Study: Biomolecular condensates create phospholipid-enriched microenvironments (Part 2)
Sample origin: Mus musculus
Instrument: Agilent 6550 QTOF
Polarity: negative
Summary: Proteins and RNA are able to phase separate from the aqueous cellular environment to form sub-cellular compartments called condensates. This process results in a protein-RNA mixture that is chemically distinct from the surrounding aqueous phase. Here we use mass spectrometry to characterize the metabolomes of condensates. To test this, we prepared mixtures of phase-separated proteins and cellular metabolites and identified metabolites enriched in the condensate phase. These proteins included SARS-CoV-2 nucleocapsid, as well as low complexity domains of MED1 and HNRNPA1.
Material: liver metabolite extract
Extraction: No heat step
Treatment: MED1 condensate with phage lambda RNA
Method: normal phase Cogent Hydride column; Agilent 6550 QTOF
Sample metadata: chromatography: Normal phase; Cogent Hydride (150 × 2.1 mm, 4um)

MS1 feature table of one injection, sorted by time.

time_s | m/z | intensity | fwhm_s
573 | 368.991 | 3.8e4 | 16
573 | 173.959 | 3.2e4 | 32
573 | 565.044 | 2.3e4 | 30
573 | 413.020 | 1.3e4 | 21
573 | 520.973 | 1.3e4 | 10
573 | 528.956 | 1.1e4 | 10
574 | 215.058 | 1.8e4 | 4
574 | 607.132 | 1.7e4 | 27
574 | 275.052 | 1.6e4 | 15
574 | 562.919 | 1.3e4 | 5
575 | 306.962 | 2.6e4 | 34
575 | 247.058 | 2.1e4 | 13
575 | 352.053 | 2.0e4 | 26
575 | 632.087 | 1.8e4 | 21
575 | 606.070 | 1.7e4 | 28
575 | 131.042 | 1.4e4 | 6
575 | 235.923 | 1.4e4 | 28
575 | 290.006 | 1.2e4 | 14
576 | 330.094 | 2.0e4 | 8
576 | 235.046 | 1.9e4 | 8
576 | 331.072 | 1.7e4 | 4
576 | 234.994 | 1.5e4 | 32
577 | 350.915 | 4.5e4 | 12
577 | 542.952 | 4.1e4 | 13
577 | 94.981 | 3.1e4 | 93
577 | 306.908 | 2.0e4 | 29
577 | 196.904 | 1.6e4 | 31
577 | 473.026 | 1.2e4 | 21
577 | 349.919 | 1.2e4 | 12
577 | 285.002 | 1.1e4 | 29
578 | 186.974 | 4.7e4 | 71
578 | 313.064 | 3.4e4 | 8
578 | 247.941 | 3.0e4 | 36
578 | 243.088 | 2.4e4 | 6
578 | 352.859 | 2.4e4 | 10
578 | 338.008 | 2.0e4 | 24
578 | 335.902 | 2.0e4 | 10
578 | 260.956 | 1.9e4 | 39
578 | 396.866 | 1.6e4 | 7
578 | 294.987 | 1.5e4 | 31
578 | 447.030 | 1.5e4 | 26
578 | 324.918 | 1.5e4 | 29
578 | 331.026 | 1.4e4 | 6
578 | 272.884 | 1.4e4 | 27
578 | 227.041 | 1.3e4 | 29
578 | 376.992 | 1.2e4 | 18
579 | 157.062 | 3.4e4 | 10
579 | 430.835 | 3.1e4 | 9
579 | 258.922 | 2.3e4 | 13
579 | 293.177 | 2.1e4 | 32
579 | 176.057 | 2.0e4 | 31
579 | 474.842 | 1.8e4 | 6
579 | 454.002 | 1.7e4 | 24
579 | 370.062 | 1.6e4 | 19
579 | 208.934 | 1.5e4 | 8
579 | 412.826 | 1.4e4 | 7
579 | 343.005 | 1.2e4 | 21
579 | 373.009 | 1.7e4 | 30
579 | 270.988 | 1.5e4 | 34
579 | 119.035 | 1.4e4 | 32
584 | 365.065 | 4.6e4 | 11
584 | 274.077 | 2.5e4 | 12
585 | 659.079 | 2.6e4 | 10
587 | 651.114 | 4.3e4 | 8
587 | 366.044 | 3.2e4 | 8
587 | 635.143 | 3.0e4 | 9
587 | 288.066 | 2.5e4 | 6
588 | 152.535 | 4.3e4 | 8
588 | 407.013 | 2.3e4 | 8
589 | 170.992 | 2.1e4 | 8
590 | 328.058 | 2.3e4 | 8
590 | 130.993 | 2.0e4 | 7
590 | 171.074 | 1.8e4 | 4
590 | 117.927 | 1.7e4 | 6
591 | 247.941 | 2.1e4 | 7
591 | 293.177 | 1.4e4 | 4
592 | 294.993 | 4.7e4 | 8
592 | 311.902 | 3.5e4 | 7
592 | 370.869 | 3.1e4 | 4
592 | 345.000 | 2.8e4 | 12
592 | 339.050 | 2.7e4 | 6
592 | 312.900 | 2.7e4 | 5
592 | 321.039 | 2.5e4 | 6
592 | 250.988 | 2.4e4 | 4
592 | 340.043 | 2.4e4 | 7
592 | 361.001 | 2.4e4 | 6
592 | 488.029 | 2.3e4 | 6
592 | 336.899 | 2.2e4 | 4
592 | 293.946 | 2.0e4 | 4
592 | 252.998 | 2.0e4 | 6
592 | 264.074 | 1.9e4 | 6
592 | 173.958 | 1.8e4 | 6
592 | 294.944 | 1.6e4 | 4
593 | 359.038 | 3.8e4 | 7
593 | 336.050 | 3.1e4 | 13
593 | 175.938 | 2.9e4 | 13
593 | 98.956 | 2.6e4 | 8
593 | 502.930 | 2.4e4 | 4
593 | 342.003 | 2.1e4 | 6
593 | 156.999 | 1.8e4 | 6
593 | 322.035 | 1.8e4 | 7
594 | 185.057 | 2.7e4 | 5
596 | 128.035 | 4.4e4 | 7
596 | 102.056 | 3.2e4 | 4
596 | 195.906 | 2.4e4 | 13
597 | 313.065 | 2.9e4 | 9
598 | 294.092 | 4.5e4 | 10
598 | 289.275 | 4.0e4 | 12
598 | 621.133 | 3.9e4 | 6
598 | 289.068 | 3.8e4 | 6
598 | 123.044 | 3.4e4 | 9
598 | 639.094 | 2.6e4 | 6
598 | 447.036 | 2.6e4 | 6
599 | 357.090 | 4.1e4 | 7
602 | 620.150 | 4.8e4 | 12
603 | 638.109 | 4.2e4 | 11
604 | 144.547 | 2.7e4 | 10
606 | 603.188 | 4.3e4 | 7
606 | 202.120 | 3.7e4 | 9
606 | 272.089 | 3.4e4 | 10
610 | 634.127 | 4.4e4 | 5
610 | 314.997 | 4.4e4 | 4
611 | 203.067 | 3.1e4 | 5
611 | 186.975 | 2.9e4 | 4
611 | 154.948 | 2.7e4 | 5
611 | 218.078 | 2.7e4 | 5
612 | 292.946 | 4.1e4 | 7
612 | 310.902 | 4.0e4 | 6
612 | 171.500 | 4.0e4 | 4
612 | 234.922 | 3.7e4 | 7
612 | 316.044 | 2.9e4 | 5
612 | 190.036 | 2.8e4 | 6
612 | 341.003 | 2.4e4 | 5
612 | 283.264 | 2.2e4 | 5
613 | 169.018 | 4.1e4 | 120
613 | 252.915 | 3.0e4 | 5
614 | 418.965 | 4.2e4 | 6
614 | 416.966 | 3.3e4 | 4
615 | 288.999 | 3.2e4 | 4
617 | 639.093 | 3.9e4 | 6
628 | 203.104 | 3.4e4 | 13
633 | 404.705 | 3.6e4 | 4
634 | 540.054 | 4.2e4 | 5
637 | 100.934 | 3.4e4 | 8
637 | 60.017 | 3.1e4 | 8
638 | 352.053 | 3.3e4 | 8
638 | 145.540 | 3.0e4 | 5
638 | 335.047 | 3.0e4 | 5
639 | 232.925 | 4.7e4 | 6
640 | 1106.537 | 4.5e4 | 7
641 | 580.362 | 4.6e4 | 5
645 | 404.705 | 4.2e4 | 6
647 | 1102.506 | 3.3e4 | 4
651 | 622.125 | 3.4e4 | 8
653 | 164.012 | 4.2e4 | 9
660 | 248.097 | 3.5e4 | 23
661 | 159.114 | 3.8e4 | 20
662 | 145.541 | 3.8e4 | 7
663 | 203.104 | 4.6e4 | 34
668 | 238.892 | 4.7e4 | 10
670 | 445.032 | 3.4e4 | 6
672 | 581.124 | 3.4e4 | 5
674 | 459.066 | 4.5e4 | 6
681 | 145.540 | 3.0e4 | 16
682 | 343.996 | 2.9e4 | 7
684 | 262.069 | 4.4e4 | 26
687 | 100.934 | 3.0e4 | 9
688 | 130.944 | 4.6e4 | 30
694 | 431.017 | 2.8e4 | 5
696 | 521.103 | 3.0e4 | 4
699 | 317.922 | 3.5e4 | 7
699 | 301.908 | 3.0e4 | 7
700 | 158.993 | 3.8e4 | 42
700 | 99.971 | 2.3e4 | 15
701 | 175.073 | 4.5e4 | 4
701 | 141.017 | 3.4e4 | 8
702 | 292.941 | 3.1e4 | 5
702 | 156.944 | 2.0e4 | 9
703 | 192.962 | 3.6e4 | 29
703 | 224.948 | 2.9e4 | 33
703 | 276.875 | 2.7e4 | 5
704 | 244.954 | 3.6e4 | 15
706 | 406.841 | 2.2e4 | 5
706 | 551.113 | 1.9e4 | 6
706 | 292.945 | 1.7e4 | 10
707 | 442.810 | 3.4e4 | 15
707 | 404.847 | 3.1e4 | 11
707 | 466.807 | 1.9e4 | 4
708 | 300.875 | 4.7e4 | 18
708 | 380.848 | 4.3e4 | 19
708 | 562.798 | 3.3e4 | 20
708 | 440.815 | 2.1e4 | 12
708 | 644.768 | 1.7e4 | 11
708 | 158.935 | 1.6e4 | 6
709 | 260.914 | 4.7e4 | 25
709 | 102.975 | 3.5e4 | 16
709 | 298.879 | 2.8e4 | 17
709 | 426.851 | 2.4e4 | 14
709 | 522.783 | 2.0e4 | 10
709 | 724.740 | 2.0e4 | 10
709 | 323.876 | 2.0e4 | 12
709 | 742.750 | 1.6e4 | 4
709 | 160.935 | 1.5e4 | 4
710 | 424.855 | 4.0e4 | 19
710 | 366.883 | 2.0e4 | 10
710 | 563.798 | 2.0e4 | 11
710 | 704.734 | 1.5e4 | 4
711 | 321.881 | 4.5e4 | 18
711 | 518.792 | 1.7e4 | 8
711 | 226.944 | 2.4e4 | 24
712 | 640.776 | 1.8e4 | 12
714 | 241.908 | 2.9e4 | 23
714 | 246.947 | 2.1e4 | 19
714 | 346.878 | 2.0e4 | 15
714 | 624.762 | 2.0e4 | 14
714 | 378.852 | 3.7e4 | 28
714 | 255.233 | 1.7e4 | 15
714 | 239.912 | 1.6e4 | 9
714 | 68.996 | 1.6e4 | 7
716 | 422.860 | 2.2e4 | 17
716 | 592.966 | 1.5e4 | 11
716 | 913.211 | 3.3e4 | 44
716 | 622.766 | 2.1e4 | 15
716 | 642.772 | 2.0e4 | 15
716 | 322.931 | 1.5e4 | 8
717 | 376.856 | 3.2e4 | 28
717 | 283.918 | 2.7e4 | 26
718 | 244.984 | 2.0e4 | 20
719 | 482.826 | 4.7e4 | 27
720 | 480.831 | 4.3e4 | 27
720 | 285.914 | 2.9e4 | 25
721 | 344.882 | 3.4e4 | 30
722 | 282.919 | 4.1e4 | 36
722 | 154.063 | 2.2e4 | 5
723 | 342.886 | 4.7e4 | 34
725 | 283.264 | 2.2e4 | 34
740 | 222.953 | 2.9e4 | 31
740 | 417.069 | 2.5e4 | 35
743 | 415.063 | 4.5e4 | 77
745 | 142.980 | 3.5e4 | 75
745 | 194.906 | 2.7e4 | 12
751 | 130.944 | 3.6e4 | 84
765 | 392.011 | 3.6e4 | 84
766 | 214.966 | 2.4e4 | 14
776 | 370.063 | 3.1e4 | 142
782 | 352.052 | 3.9e4 | 180
794 | 289.462 | 3.7e4 | 9
810 | 156.998 | 2.6e4 | 8
811 | 130.945 | 2.7e4 | 7
826 | 123.044 | 3.0e4 | 16
836 | 343.996 | 2.9e4 | 54
849 | 203.104 | 2.6e4 | 21
865 | 123.044 | 3.0e4 | 35
874 | 194.906 | 4.3e4 | 295
874 | 174.953 | 2.5e4 | 8
899 | 123.043 | 3.1e4 | 44
918 | 316.117 | 3.6e4 | 5
918 | 203.104 | 2.8e4 | 38
923 | 289.656 | 2.8e4 | 7
927 | 379.910 | 2.5e4 | 6
943 | 595.019 | 3.4e4 | 209
947 | 289.559 | 3.4e4 | 16
947 | 115.921 | 2.6e4 | 4
951 | 292.892 | 2.7e4 | 8
955 | 203.104 | 2.8e4 | 13
965 | 123.044 | 2.9e4 | 51
974 | 292.892 | 3.1e4 | 22
978 | 483.883 | 2.6e4 | 8
978 | 440.873 | 2.6e4 | 14
996 | 288.951 | 3.3e4 | 252
1006 | 203.104 | 2.8e4 | 72
1011 | 289.498 | 3.8e4 | 10
1015 | 607.132 | 4.4e4 | 323
1026 | 289.522 | 3.7e4 | 8
1030 | 333.040 | 2.6e4 | 11
1040 | 200.990 | 2.7e4 | 19
1069 | 347.002 | 3.0e4 | 28
1078 | 310.902 | 2.6e4 | 7
1095 | 340.001 | 2.8e4 | 15
1099 | 595.019 | 2.7e4 | 34
1101 | 485.880 | 2.7e4 | 30
1102 | 588.854 | 2.9e4 | 76
1105 | 203.104 | 2.6e4 | 13
1118 | 338.897 | 2.5e4 | 8
1130 | 276.933 | 2.4e4 | 14
1131 | 174.955 | 2.7e4 | 18
1133 | 288.951 | 2.6e4 | 19
1135 | 76.970 | 3.5e4 | 504
1148 | 145.540 | 3.4e4 | 158
1150 | 357.029 | 3.0e4 | 51
1159 | 174.956 | 2.6e4 | 29
1171 | 123.013 | 3.3e4 | 495
1223 | 289.587 | 2.8e4 | 9
1247 | 482.886 | 2.5e4 | 7
1258 | 156.003 | 2.7e4 | 11
1268 | 561.860 | 2.3e4 | 5
1302 | 194.906 | 3.2e4 | 315
1303 | 145.540 | 2.5e4 | 13
1308 | 168.965 | 2.2e4 | 7
1329 | 289.951 | 2.1e4 | 130
1358 | 156.003 | 2.8e4 | 271
1366 | 427.883 | 2.3e4 | 86
1367 | 665.835 | 3.7e4 | 135
1368 | 479.370 | 1.8e4 | 59
1368 | 426.884 | 1.4e4 | 8
1368 | 443.872 | 1.2e4 | 63
1368 | 616.877 | 1.1e4 | 8
1369 | 395.871 | 1.8e4 | 20
1369 | 304.963 | 1.4e4 | 74
1369 | 478.873 | 1.3e4 | 67
1371 | 455.889 | 2.7e4 | 102
1371 | 339.900 | 1.7e4 | 49
1371 | 575.874 | 1.5e4 | 81
1371 | 397.918 | 1.3e4 | 16
1371 | 384.901 | 1.3e4 | 66
1371 | 441.382 | 1.2e4 | 42
1372 | 453.892 | 3.2e4 | 123
1372 | 375.396 | 1.6e4 | 79
1372 | 542.855 | 1.6e4 | 82
1372 | 752.800 | 1.4e4 | 66
1372 | 324.918 | 1.4e4 | 74
1372 | 410.935 | 1.4e4 | 84
1372 | 663.839 | 1.4e4 | 69
1372 | 812.811 | 1.3e4 | 71
1372 | 491.870 | 1.2e4 | 55
1372 | 900.777 | 1.2e4 | 68
1372 | 96.977 | 1.1e4 | 78
1372 | 232.980 | 3.4e4 | 176
1372 | 366.928 | 2.8e4 | 122
1372 | 285.961 | 2.1e4 | 73
1372 | 479.872 | 2.0e4 | 61
1372 | 277.932 | 2.0e4 | 100
1372 | 710.836 | 1.8e4 | 80
1372 | 559.865 | 1.5e4 | 78
1372 | 448.892 | 1.2e4 | 45
1372 | 772.805 | 1.0e4 | 27
1374 | 361.899 | 3.2e4 | 125
1374 | 407.940 | 3.2e4 | 136
1374 | 188.972 | 2.5e4 | 129
1374 | 553.361 | 1.8e4 | 65
1374 | 569.848 | 1.7e4 | 66
1374 | 600.874 | 1.5e4 | 84
1374 | 488.876 | 1.5e4 | 70
1374 | 449.386 | 1.5e4 | 76
1374 | 583.345 | 1.1e4 | 31
1374 | 502.883 | 1.1e4 | 61
1374 | 500.376 | 9.8e3 | 39
1374 | 565.858 | 9.5e3 | 34
1374 | 571.846 | 9.1e3 | 31
1374 | 487.878 | 2.8e4 | 109
1374 | 603.867 | 2.5e4 | 109
1374 | 278.929 | 2.4e4 | 116
1374 | 427.383 | 2.4e4 | 80
1374 | 706.843 | 2.3e4 | 100
1374 | 456.888 | 2.1e4 | 90
1374 | 709.836 | 2.0e4 | 82
1374 | 425.912 | 1.9e4 | 96
1374 | 614.852 | 1.7e4 | 86
1374 | 492.369 | 1.6e4 | 65
1374 | 595.845 | 1.2e4 | 44
1374 | 376.395 | 1.2e4 | 52
1374 | 374.899 | 1.1e4 | 51
1374 | 405.381 | 1.0e4 | 29
1374 | 539.862 | 8.4e3 | 23
1374 | 767.813 | 8.3e3 | 20
1376 | 168.964 | 3.2e4 | 152
1376 | 311.903 | 2.4e4 | 122
1376 | 560.864 | 2.2e4 | 82
1376 | 769.809 | 2.1e4 | 85
1376 | 501.880 | 1.9e4 | 81
1376 | 605.348 | 1.5e4 | 72
1376 | 544.356 | 1.5e4 | 58
1376 | 662.838 | 1.5e4 | 74
1376 | 616.880 | 1.4e4 | 77
1376 | 436.888 | 9.2e3 | 19
1376 | 635.333 | 8.8e3 | 18
1376 | 761.310 | 7.9e3 | 19
1376 | 666.832 | 4.4e4 | 150
1376 | 363.933 | 3.7e4 | 154
1376 | 376.910 | 2.7e4 | 116
1376 | 570.845 | 2.0e4 | 78
1376 | 557.866 | 1.7e4 | 76
1376 | 438.882 | 1.7e4 | 85
1376 | 751.802 | 1.3e4 | 63
1376 | 261.919 | 1.2e4 | 68
1376 | 704.846 | 1.2e4 | 69
1376 | 585.862 | 1.1e4 | 70
1376 | 480.877 | 1.0e4 | 39
1376 | 428.885 | 1.0e4 | 43
1376 | 622.830 | 8.9e3 | 23
1376 | 201.990 | 8.3e3 | 27
1376 | 156.946 | 8.2e3 | 20
1376 | 572.862 | 7.8e3 | 14
1376 | 382.403 | 7.0e3 | 11
1377 | 173.958 | 4.3e4 | 353
1377 | 648.823 | 3.9e4 | 134
1377 | 275.936 | 2.9e4 | 134
1377 | 604.862 | 2.5e4 | 97
1377 | 558.863 | 2.4e4 | 97
1377 | 285.989 | 2.4e4 | 76
